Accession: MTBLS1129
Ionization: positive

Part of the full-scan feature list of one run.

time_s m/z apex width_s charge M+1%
346 242.282 3.6e3 5 - -
346 628.542 2.6e3 4 - -
347 279.092 8.5e3 9 1 24
347 325.196 2.3e3 1 - -
347 256.954 3.5e3 3 - -
347 216.086 2.4e3 22 - -
347 414.761 2.7e3 3 - -
347 460.276 2.4e3 2 - -
348 494.323 9.8e3 3 1 24
348 372.309 2.8e3 3 - -
348 257.975 2.7e3 4 - -
348 258.278 1.0e4 2 1 17
348 233.077 2.1e3 18 - -
349 304.297 1.1e4 3 1 22
349 237.002 4.6e3 5 - -
350 344.872 2.8e3 8 - -
350 272.933 8.6e3 13 - -
350 256.299 5.7e3 3 - -
350 249.918 2.7e3 13 - -
351 299.218 9.9e3 3 1 14
351 760.588 3.5e3 4 - -
351 606.556 2.7e3 9 - -
351 215.924 2.3e3 10 - -
351 236.999 4.8e3 4 - -
351 257.979 2.7e3 3 - -
351 325.198 2.4e3 3 - -
351 321.259 2.2e3 3 - -
351 628.541 2.1e3 4 - -
351 156.986 2.0e3 7 - -
352 343.243 4.0e3 3 - -
352 791.566 2.4e3 7 - -
352 302.305 2.5e3 3 - -
352 223.987 2.3e3 5 - -
352 282.903 4.3e3 13 - -
352 416.350 2.9e3 3 - -
352 241.973 2.1e3 5 - -
353 272.936 8.1e3 3 - -
353 126.990 5.1e3 12 - -
353 218.974 2.3e3 2 - -
353 318.879 2.0e3 14 - -
353 344.310 2.0e3 6 - -
353 437.191 2.9e3 26 - -
354 256.954 3.6e3 6 - -
354 359.238 2.9e3 13 - -
354 502.294 4.0e3 4 1 38
354 520.337 5.8e3 3 1 31
354 237.002 4.8e3 3 - -
354 229.139 4.0e3 20 - -
355 257.975 2.9e3 4 - -
355 111.010 2.6e3 51 - -
355 544.339 3.0e3 3 1 31
355 273.951 2.5e3 5 - -
355 218.977 2.3e3 3 - -
356 628.531 2.0e3 2 - -
356 437.302 2.8e3 32 - -
356 463.261 2.3e3 5 1 46
356 289.927 2.0e3 8 - -
356 414.755 2.7e3 22 - -
357 760.580 4.1e3 13 - -
357 273.955 2.8e3 4 - -
357 229.939 2.2e3 4 - -
357 628.542 2.2e3 4 - -
357 255.010 3.0e3 32 - -
357 236.999 4.3e3 5 - -
357 234.040 2.7e3 9 - -
357 425.241 2.0e3 20 - -
358 526.295 3.2e3 3 1 33
358 219.896 2.6e3 1 - -
358 482.234 3.1e3 22 - -
358 437.298 2.7e3 4 - -
359 568.342 3.6e3 3 1 32
359 256.954 3.8e3 32 - -
360 478.292 1.1e4 3 1 23
360 457.400 1.0e4 3 1 28
360 502.292 1.0e4 4 1 29
360 460.274 2.2e3 10 - -
361 316.055 1.0e4 1 - -
361 319.194 6.2e3 2 - -
361 100.111 5.6e3 1 - -
361 77.039 4.6e3 1 - -
361 259.987 3.4e3 3 - -
361 273.953 3.2e3 16 - -
361 361.864 2.8e3 2 - -
361 382.322 2.6e3 1 - -
361 291.650 5.2e3 4 - -
361 627.528 4.6e3 5 - -
361 604.289 3.1e3 3 1 35
361 234.040 2.5e3 2 - -
361 542.320 4.8e3 3 - -
361 327.078 4.8e3 4 - -
362 369.352 4.5e3 73 - -
362 354.284 3.2e3 13 - -
362 282.903 3.7e3 3 - -
362 437.301 2.9e3 14 - -
362 603.533 3.7e3 25 - -
362 790.555 3.4e3 34 - -
362 629.544 2.1e3 6 - -
363 218.148 4.2e3 4 - -
363 499.238 7.9e3 3 1 44
363 627.534 5.1e3 18 - -
